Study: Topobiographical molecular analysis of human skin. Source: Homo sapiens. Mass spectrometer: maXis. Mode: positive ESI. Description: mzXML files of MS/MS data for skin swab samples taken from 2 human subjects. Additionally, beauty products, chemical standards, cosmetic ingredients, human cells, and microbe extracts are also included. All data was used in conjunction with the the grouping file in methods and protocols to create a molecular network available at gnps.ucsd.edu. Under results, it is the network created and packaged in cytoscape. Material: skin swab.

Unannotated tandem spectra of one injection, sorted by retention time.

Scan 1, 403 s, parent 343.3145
- BIG PEAKS, above 50% of base peak: 163.0757 / 282.2776
- MID-SIZE PEAKS, 15-50%: 105.0330 / 283.2826
- SMALL PEAKS, below 15%: 98.0587 / 105.0602 / 116.8808 / 119.0813 / 124.0770 / 132.0999 / 133.1003 / 164.0792 / 168.1761 / 175.0174 / 193.1248 / 211.2035 / 295.2088 / 307.2634 / 321.1669 / 341.2667

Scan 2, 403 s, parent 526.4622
- BIG PEAKS, above 50% of base peak: 509.4026
- MID-SIZE PEAKS, 15-50%: 133.0845 / 221.1386 / 327.2008 / 510.4070
- SMALL PEAKS, below 15%: 134.0885 / 177.1102 / 182.2071 / 183.2129 / 187.1477 / 199.1342 / 227.1300 / 227.2439 / 283.1726 / 315.2881 / 316.2900 / 328.2023 / 341.1760 / 404.3431 / 511.4172 / 524.4143

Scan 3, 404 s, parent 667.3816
- BIG PEAKS, above 50% of base peak: 325.1996 / 365.1364 / 664.4667
- MID-SIZE PEAKS, 15-50%: 326.2034 / 366.1389 / 663.4650 / 665.4730
- SMALL PEAKS, below 15%: 128.9992 / 147.0784 / 191.1089 / 210.1156 / 222.1626 / 227.1300 / 261.1124 / 279.1429 / 283.1799 / 283.2706 / 291.1883 / 307.6831 / 321.2407 / 339.1995 / 354.2324 / 367.1452 / 435.2474 / 453.3418 / 472.2020 / 472.3489 / 529.3263 / 535.3124 / 536.0532 / 574.3392 / 599.9376 / 602.8582 / 660.0776 / 660.4706 / 664.8929

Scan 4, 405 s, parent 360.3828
- BIG PEAKS, above 50% of base peak: 105.0342 / 163.0752
- MID-SIZE PEAKS, 15-50%: 106.0366 / 106.0504
- SMALL PEAKS, below 15%: 91.0534 / 113.0218 / 141.0226 / 159.0275 / 164.0776 / 189.1613 / 194.2039 / 207.0576 / 215.0904 / 230.2026 / 234.1072 / 268.2913 / 268.3215 / 269.3080 / 271.1485 / 322.2601

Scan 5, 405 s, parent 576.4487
- BIG PEAKS, above 50% of base peak: 154.0502 / 239.2445 / 261.1082 / 337.1074 / 531.4005 / 573.3885 / 574.3862
- MID-SIZE PEAKS, 15-50%: 103.0384 / 133.0866 / 213.1206 / 227.1240 / 252.1525 / 256.1461 / 327.2058 / 359.1626 / 367.2025 / 433.2465 / 463.2373 / 479.2747 / 532.9003 / 543.3185 / 555.3862 / 560.4402 / 573.3503 / 574.4745

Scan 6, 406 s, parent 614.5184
- BIG PEAKS, above 50% of base peak: 597.4565
- MID-SIZE PEAKS, 15-50%: 133.0858 / 177.1122 / 315.2892 / 415.2528 / 598.4605
- SMALL PEAKS, below 15%: 113.1348 / 134.0875 / 141.1123 / 178.1148 / 183.2068 / 221.1365 / 227.2369 / 265.1626 / 266.1654 / 271.2595 / 272.2690 / 283.2577 / 307.1839 / 309.1931 / 337.1046 / 353.2191 / 390.9669 / 416.2547 / 416.3745 / 509.4002 / 553.4354 / 599.4569 / 612.3704

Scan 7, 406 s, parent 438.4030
- BIG PEAKS, above 50% of base peak: 239.1490 / 421.3517
- MID-SIZE PEAKS, 15-50%: 133.0863 / 177.1127 / 422.3569
- SMALL PEAKS, below 15%: 240.1561 / 315.2841 / 355.2753 / 356.2891 / 423.3584

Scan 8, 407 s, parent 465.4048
- BIG PEAKS, above 50% of base peak: 133.0854 / 283.1744
- MID-SIZE PEAKS, 15-50%: 177.1119 / 239.1514 / 255.2311
- SMALL PEAKS, below 15%: 113.1283 / 117.0915 / 125.0555 / 127.1477 / 139.1096 / 152.0725 / 174.0220 / 174.1269 / 189.1120 / 195.1241 / 201.0849 / 211.2046 / 221.1429 / 233.1438 / 240.1492 / 246.1710 / 249.1716 / 256.2393 / 284.1742 / 285.1874 / 365.7028 / 373.2118 / 385.1794 / 400.3431 / 407.3268 / 421.3493 / 428.3316 / 449.1985 / 451.3598 / 452.2206 / 462.3517

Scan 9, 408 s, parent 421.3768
- BIG PEAKS, above 50% of base peak: 239.1488 / 259.1536
- MID-SIZE PEAKS, 15-50%: 111.0072 / 129.0192 / 133.0862 / 157.0122 / 185.0790 / 213.0772 / 217.0350 / 260.1580 / 269.1353 / 273.0963 / 329.1581 / 361.2248
- SMALL PEAKS, below 15%: 130.0230 / 137.1329 / 139.0036 / 141.1666 / 151.0948 / 158.0170 / 186.0802 / 195.1236 / 214.0299 / 215.0735 / 218.0357 / 221.1383 / 258.9921 / 274.0991 / 287.1474 / 330.1633 / 362.2273 / 363.2227 / 365.1879 / 372.1218 / 383.1870 / 403.3401

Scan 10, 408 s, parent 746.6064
- BIG PEAKS, above 50% of base peak: 133.0849 / 729.5298 / 730.5414
- MID-SIZE PEAKS, 15-50%: 117.0906 / 177.1154 / 185.0818 / 217.1036 / 224.1584 / 257.1110 / 265.1657 / 271.2699 / 279.2458 / 283.2597 / 305.0418 / 309.2068 / 310.1290 / 311.2539 / 315.2866 / 333.2986 / 342.1645 / 355.2856 / 362.2019 / 364.1968 / 416.3564 / 434.3063 / 520.3308 / 537.3289 / 547.3201 / 617.0382 / 636.0378 / 693.4766 / 723.9720 / 738.9926 / 739.0387 / 739.4897 / 741.4492

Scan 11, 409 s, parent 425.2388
- BIG PEAKS, above 50% of base peak: 365.1898
- MID-SIZE PEAKS, 15-50%: 125.0977 / 141.1099 / 145.1006 / 159.0850 / 176.1502 / 207.0603 / 209.1152 / 213.0711 / 233.2288 / 234.2044 / 239.1439 / 241.1544 / 254.9604 / 255.2144 / 271.1457 / 281.1314 / 291.1916 / 307.2297 / 318.1950 / 366.1903 / 372.1524 / 377.3095 / 383.1661 / 383.2013 / 385.1772 / 386.4043 / 387.3210 / 389.3096 / 422.3548 / 423.3862

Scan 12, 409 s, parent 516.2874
- BIG PEAKS, above 50% of base peak: 177.0910
- MID-SIZE PEAKS, 15-50%: 105.0335 / 377.1943
- SMALL PEAKS, below 15%: 116.0846 / 117.0936 / 123.0427 / 128.0885 / 129.0578 / 133.0894 / 139.0721 / 147.0494 / 147.1169 / 165.0861 / 177.0061 / 178.0948 / 179.0963 / 188.1017 / 221.1344 / 239.2332 / 261.8764 / 287.1515 / 316.3111 / 321.1749 / 373.2540 / 406.7491 / 411.3169 / 421.3528 / 438.3832 / 454.3434 / 461.7533 / 474.1817 / 505.3294 / 505.8590 / 512.8701 / 513.3622 / 514.3606

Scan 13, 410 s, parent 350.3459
- BIG PEAKS, above 50% of base peak: 151.0954
- MID-SIZE PEAKS, 15-50%: 133.0842 / 152.0995 / 333.2994
- SMALL PEAKS, below 15%: 107.0662 / 115.0886 / 127.1485 / 132.0907 / 134.0861 / 143.0936 / 183.2090 / 222.1122 / 334.3047 / 335.3113

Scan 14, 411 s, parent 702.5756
- BIG PEAKS, above 50% of base peak: 685.5107 / 686.5016
- MID-SIZE PEAKS, 15-50%: 109.1006 / 133.0884 / 135.0571 / 135.1033 / 155.0709 / 177.1173 / 195.1025 / 227.1253 / 242.0954 / 265.1689 / 281.2469 / 282.2472 / 283.2633 / 309.2776 / 327.1985 / 359.3098 / 363.1895 / 371.2402 / 387.2334 / 397.2610 / 398.1939 / 419.2294 / 421.2877 / 423.2200 / 465.3876 / 569.3328 / 665.4414 / 686.4345 / 687.4570 / 695.1005 / 695.4344 / 695.9612 / 699.5000 / 700.4889

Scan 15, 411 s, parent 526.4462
- BIG PEAKS, above 50% of base peak: 327.2014 / 509.4044
- MID-SIZE PEAKS, 15-50%: 133.0858 / 177.1126 / 328.2080 / 510.4073
- SMALL PEAKS, below 15%: 103.0384 / 117.0937 / 135.0952 / 145.1080 / 156.0430 / 169.0927 / 185.0873 / 189.1148 / 193.1138 / 197.1518 / 205.1112 / 221.1380 / 227.2349 / 242.1915 / 271.2640 / 297.2552 / 315.2931 / 327.2490 / 341.3047 / 385.2526 / 433.1886 / 461.1515 / 484.3851 / 485.3482 / 489.3818 / 491.3846 / 501.8365 / 511.4060 / 515.9188 / 523.2422

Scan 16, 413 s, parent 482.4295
- BIG PEAKS, above 50% of base peak: 283.1741 / 465.3771
- MID-SIZE PEAKS, 15-50%: 133.0860 / 177.1108 / 284.1777
- SMALL PEAKS, below 15%: 141.1129 / 183.2095 / 195.0054 / 221.1336 / 239.1511 / 271.2617 / 315.2902 / 377.3240 / 399.3118 / 400.3069 / 466.3832 / 467.3867

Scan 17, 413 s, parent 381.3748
- BIG PEAKS, above 50% of base peak: 105.0683 / 117.0700 / 145.0989 / 173.1279
- MID-SIZE PEAKS, 15-50%: 91.0582 / 109.0995 / 111.1180 / 112.0799 / 119.0824 / 127.1475 / 137.1329 / 142.0809 / 146.1031 / 153.1065 / 157.0978 / 165.1629 / 167.1156 / 170.1050 / 174.1375 / 187.1455 / 189.1604 / 200.1501 / 227.1849 / 242.1976 / 247.2422 / 275.2741 / 282.2526 / 295.2567 / 303.3047 / 324.0129 / 325.2021 / 340.2623 / 340.3613 / 343.3019 / 359.2218 / 379.1193

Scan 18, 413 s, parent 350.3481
- BIG PEAKS, above 50% of base peak: 151.0959
- MID-SIZE PEAKS, 15-50%: 152.0988
- SMALL PEAKS, below 15%: 95.0484 / 107.0681 / 117.0657 / 119.0856 / 125.1312 / 127.1475 / 133.0865 / 231.2263 / 269.1232 / 290.2223 / 303.2216 / 313.2742 / 332.9308 / 333.3035 / 348.2608

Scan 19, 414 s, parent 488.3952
- BIG PEAKS, above 50% of base peak: 117.9385 / 117.9580 / 133.0866 / 144.0012 / 162.1338 / 174.9701 / 184.0983 / 211.1342 / 222.0945 / 225.1508 / 225.9928 / 229.9341 / 238.1061 / 251.0865 / 255.2400 / 291.2291 / 295.0654 / 297.0255 / 312.6938 / 319.2281 / 365.1442 / 385.1277 / 395.1728 / 426.3549 / 436.2186 / 442.1736 / 486.3385
- MID-SIZE PEAKS, 15-50%: 406.1861

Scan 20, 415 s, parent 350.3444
- BIG PEAKS, above 50% of base peak: 151.0968
- MID-SIZE PEAKS, 15-50%: 152.0967 / 333.3002
- SMALL PEAKS, below 15%: 119.0842 / 127.1475 / 133.0881 / 134.0886 / 183.2109 / 223.2070 / 265.1103 / 310.2062 / 334.3060 / 348.2517

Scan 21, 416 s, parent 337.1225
- BIG PEAKS, above 50% of base peak: 95.0875 / 99.0792 / 151.0959 / 153.1044 / 179.1073 / 184.2119 / 191.1076 / 265.2495 / 290.1917 / 313.0701 / 315.6963 / 327.2345 / 335.1317

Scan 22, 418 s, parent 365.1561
- BIG PEAKS, above 50% of base peak: 93.0624 / 141.0958 / 154.9918 / 165.0735 / 177.0010 / 236.1620 / 243.1020 / 251.0403 / 271.0739 / 280.2768 / 285.1330 / 285.1742 / 303.1871 / 363.1904
- MID-SIZE PEAKS, 15-50%: 326.1712 / 337.1752 / 362.2682

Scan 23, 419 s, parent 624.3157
- BIG PEAKS, above 50% of base peak: 163.0763
- MID-SIZE PEAKS, 15-50%: 105.0335 / 221.1177 / 427.1751
- SMALL PEAKS, below 15%: 104.1066 / 131.1031 / 145.0695 / 153.0917 / 171.1033 / 177.1147 / 189.0545 / 201.1131 / 234.1497 / 235.1689 / 235.8198 / 261.2398 / 263.0586 / 270.8381 / 284.0303 / 299.1707 / 311.2610 / 326.8713 / 338.0945 / 339.2250 / 369.1325 / 370.2487 / 385.1938 / 429.2826 / 527.3154 / 554.4363 / 569.4562 / 575.8647 / 581.2925 / 608.2837 / 620.8715 / 622.3784

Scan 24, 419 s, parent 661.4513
- BIG PEAKS, above 50% of base peak: 201.1131 / 222.1113 / 233.0649 / 263.1337 / 363.1814 / 365.1430 / 378.2061 / 443.3336 / 503.2892 / 561.4625 / 659.3922 / 659.4282
- MID-SIZE PEAKS, 15-50%: 97.1023 / 111.1096 / 122.0940 / 141.1098 / 146.0915 / 168.0575 / 175.1121 / 207.0060 / 209.0305 / 230.1512 / 243.1483 / 301.2100 / 322.3222 / 328.1990 / 415.1888 / 448.7772 / 454.3477 / 462.2491 / 476.2702 / 536.3339 / 642.5274 / 658.5173 / 659.0410 / 659.5037

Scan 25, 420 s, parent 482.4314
- BIG PEAKS, above 50% of base peak: 465.3793
- MID-SIZE PEAKS, 15-50%: 133.0853 / 177.1114 / 283.1754 / 466.3807
- SMALL PEAKS, below 15%: 127.1510 / 183.2089 / 221.1367 / 227.2378 / 239.1545 / 265.1657 / 271.2634 / 284.1745 / 315.2886 / 467.3836

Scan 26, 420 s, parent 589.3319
- BIG PEAKS, above 50% of base peak: 95.0484 / 97.1062 / 105.0704 / 111.0803 / 142.9367 / 177.1132 / 207.1034 / 221.0752 / 228.1018 / 237.0703 / 239.0919 / 260.1197 / 265.1013 / 280.1902 / 290.1952 / 309.2755 / 316.1840 / 316.8525 / 333.2574 / 335.1218 / 374.2458 / 447.2635 / 469.3510 / 486.3560 / 494.2758 / 510.4474 / 517.4054 / 524.2248 / 539.8113 / 555.3826 / 570.2917
- MID-SIZE PEAKS, 15-50%: 587.3474

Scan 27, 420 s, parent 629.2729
- BIG PEAKS, above 50% of base peak: 105.0317 / 106.0386 / 111.1138 / 133.0889 / 163.0845 / 193.0640 / 197.1295 / 199.1444 / 231.1477 / 262.1051 / 293.1764 / 331.1665 / 345.2460 / 371.0948 / 584.4223 / 623.4604
- MID-SIZE PEAKS, 15-50%: 93.0701 / 166.0840 / 175.1069 / 189.0163 / 261.1127 / 283.1164 / 327.1231 / 360.3089 / 411.2687 / 426.2769 / 429.3723 / 440.3433 / 448.3942 / 485.3280 / 487.3588 / 488.3622 / 622.1605 / 622.9323 / 626.9750

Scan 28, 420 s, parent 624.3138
- BIG PEAKS, above 50% of base peak: 163.0741
- MID-SIZE PEAKS, 15-50%: 105.0326 / 221.1164 / 427.1723
- SMALL PEAKS, below 15%: 95.0445 / 133.0866 / 157.0978 / 164.0820 / 185.0981 / 207.7878 / 232.0372 / 271.0608 / 282.1271 / 297.2345 / 309.2405 / 311.2563 / 338.1093 / 339.2289 / 369.1357 / 373.1544 / 395.2597 / 412.3669 / 425.2636 / 428.1774 / 429.3712 / 440.2849 / 451.1728 / 519.3654 / 528.2839 / 556.4514 / 561.4008 / 573.8629 / 590.3876 / 604.9297 / 605.4370 / 621.3806

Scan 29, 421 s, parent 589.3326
- BIG PEAKS, above 50% of base peak: 140.1104 / 142.9377 / 221.1326 / 239.0909 / 261.1597 / 302.8479 / 397.2862 / 469.3493 / 501.8142 / 510.4282 / 535.4092 / 556.7235 / 587.3483
- MID-SIZE PEAKS, 15-50%: 143.0342 / 149.0064 / 188.1073 / 245.1366 / 267.1722 / 289.1632 / 293.1799 / 309.2846 / 315.2882 / 358.2552 / 381.4379 / 383.2689 / 385.8968 / 410.3340 / 414.3024 / 417.2171 / 420.3295 / 471.3342 / 490.4600 / 500.3634 / 502.2463 / 511.4353 / 517.3604

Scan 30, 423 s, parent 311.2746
- BIG PEAKS, above 50% of base peak: 149.0247 / 177.0512 / 249.2313 / 277.1733 / 309.1342
- MID-SIZE PEAKS, 15-50%: 275.2670

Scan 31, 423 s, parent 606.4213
- BIG PEAKS, above 50% of base peak: 526.4330
- MID-SIZE PEAKS, 15-50%: 395.3669 / 509.4034 / 527.4334 / 531.3825
- SMALL PEAKS, below 15%: 108.9989 / 137.0585 / 173.1289 / 177.1141 / 200.1248 / 221.1326 / 267.1504 / 271.2598 / 277.2163 / 285.2869 / 312.2932 / 327.7635 / 349.7706 / 352.2595 / 365.1315 / 367.1453 / 371.7769 / 386.2092 / 403.3164 / 407.2307 / 427.9657 / 441.3369 / 453.2826 / 502.8925 / 510.4119 / 522.9647 / 528.2657 / 528.4301 / 600.9205 / 601.4290 / 603.3514

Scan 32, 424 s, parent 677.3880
- BIG PEAKS, above 50% of base peak: 365.1345 / 557.4002
- MID-SIZE PEAKS, 15-50%: 173.1210 / 199.1136 / 223.9948 / 239.0836 / 239.1165 / 259.1586 / 264.1853 / 273.2156 / 282.1137 / 283.1064 / 287.1460 / 337.1051 / 366.1391 / 553.3651 / 558.4117 / 559.4193 / 575.3404 / 577.4268 / 671.2498 / 674.3875 / 675.4624
- SMALL PEAKS, below 15%: 131.0076 / 175.1069 / 175.1385 / 193.0419 / 194.9110 / 253.2112 / 254.9415 / 265.1880 / 283.2636 / 303.9595 / 311.2751 / 371.7846 / 575.4100

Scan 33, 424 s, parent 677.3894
- BIG PEAKS, above 50% of base peak: 365.1357 / 557.4034
- MID-SIZE PEAKS, 15-50%: 239.0866 / 265.1027 / 337.1068 / 366.1309 / 377.2635 / 558.4079 / 573.4004
- SMALL PEAKS, below 15%: 133.0889 / 156.0828 / 177.1093 / 177.8617 / 202.1550 / 235.1061 / 239.1353 / 241.1437 / 256.9275 / 283.1207 / 321.1172 / 328.1452 / 333.2334 / 338.1061 / 350.8728 / 381.2914 / 420.3214 / 427.2956 / 509.3450 / 575.4128 / 597.4553 / 647.3951 / 649.3999 / 659.6081 / 670.9666 / 673.4277 / 675.4649

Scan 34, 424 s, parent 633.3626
- BIG PEAKS, above 50% of base peak: 142.9390 / 513.3746 / 553.4274 / 631.4181
- MID-SIZE PEAKS, 15-50%: 131.0099 / 133.0849 / 168.0988 / 169.1082 / 193.0392 / 199.1248 / 202.0560 / 239.0884 / 240.0952 / 240.9956 / 242.1636 / 243.1268 / 249.0807 / 265.1049 / 265.1693 / 279.1297 / 283.2670 / 315.2833 / 321.1065 / 337.1038 / 360.3165 / 361.1019 / 371.2252 / 425.3622 / 443.3534 / 515.5801 / 553.3602 / 553.4868 / 591.4075 / 598.2687 / 607.8135 / 630.4473

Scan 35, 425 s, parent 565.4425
- BIG PEAKS, above 50% of base peak: 556.8940 / 557.3997
- MID-SIZE PEAKS, 15-50%: 102.0659 / 126.0693 / 127.1497 / 133.0861 / 177.1108 / 178.1110 / 179.1048 / 221.1356 / 237.8608 / 239.1319 / 273.2025 / 279.1463 / 311.2547 / 365.1633 / 367.1873 / 375.2004 / 382.9654 / 400.8328 / 444.3158 / 494.3555 / 535.3816 / 548.4002 / 557.8871 / 559.3794 / 562.4283 / 563.3470

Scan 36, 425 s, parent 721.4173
- BIG PEAKS, above 50% of base peak: 601.4271
- MID-SIZE PEAKS, 15-50%: 146.0988 / 195.0610 / 209.1197 / 219.1533 / 221.0765 / 236.1712 / 239.0872 / 241.8234 / 244.1633 / 268.1294 / 283.1031 / 292.0984 / 310.1432 / 311.2647 / 343.9101 / 345.1464 / 347.1586 / 353.2693 / 451.1307 / 528.3572 / 535.9936 / 557.4008 / 601.4993 / 602.4329 / 617.3992 / 620.4393 / 621.4639 / 671.4405 / 675.9506 / 718.4812 / 718.5529
- SMALL PEAKS, below 15%: 133.0958 / 212.9813 / 226.0915 / 329.7534

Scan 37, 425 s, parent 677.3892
- BIG PEAKS, above 50% of base peak: 337.1087 / 365.1337 / 557.4005 / 558.4080
- MID-SIZE PEAKS, 15-50%: 133.0866 / 177.1106 / 237.0643 / 239.0868 / 265.1018 / 283.1093 / 366.1391 / 397.2919 / 560.4216 / 576.4168 / 597.3954 / 597.4474 / 598.4651 / 674.3286
- SMALL PEAKS, below 15%: 132.0748 / 168.1040 / 186.1247 / 200.1326 / 221.1889 / 227.2273 / 243.1206 / 283.2771 / 310.2763 / 338.1108 / 377.2675 / 380.3011 / 407.2950 / 415.2409 / 559.4115 / 577.4180 / 626.9229 / 663.4689

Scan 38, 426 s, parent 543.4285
- BIG PEAKS, above 50% of base peak: 534.8844
- MID-SIZE PEAKS, 15-50%: 97.1024 / 102.0659 / 105.0705 / 133.0872 / 155.1082 / 166.0892 / 177.1103 / 181.0497 / 211.0880 / 212.1350 / 281.1696 / 405.7597 / 406.7495 / 436.7837 / 437.2705 / 485.7996 / 494.8154 / 497.3483 / 497.3838 / 510.0175 / 512.8572 / 513.3751 / 523.4333 / 525.3844 / 526.3667 / 535.0248 / 535.3853 / 535.8886 / 537.3651 / 537.8635 / 540.3799 / 541.3917

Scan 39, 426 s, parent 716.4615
- BIG PEAKS, above 50% of base peak: 619.4396
- MID-SIZE PEAKS, 15-50%: 620.4439
- SMALL PEAKS, below 15%: 177.0936 / 265.1816 / 307.1325 / 601.4250 / 621.4390 / 635.4109 / 641.4197 / 698.4861

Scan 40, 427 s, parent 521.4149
- BIG PEAKS, above 50% of base peak: 512.8715
- MID-SIZE PEAKS, 15-50%: 177.1125 / 470.3445 / 513.3728 / 515.3477
- SMALL PEAKS, below 15%: 133.0864 / 171.1153 / 232.1303 / 269.2147 / 289.1582 / 317.0863 / 339.7235 / 372.2832 / 406.2470 / 415.2677 / 417.2334 / 461.8478 / 466.1346 / 473.3281 / 475.3018 / 480.8169 / 484.3371 / 513.8764 / 514.9935 / 515.8499 / 516.3634 / 516.4067 / 519.3244
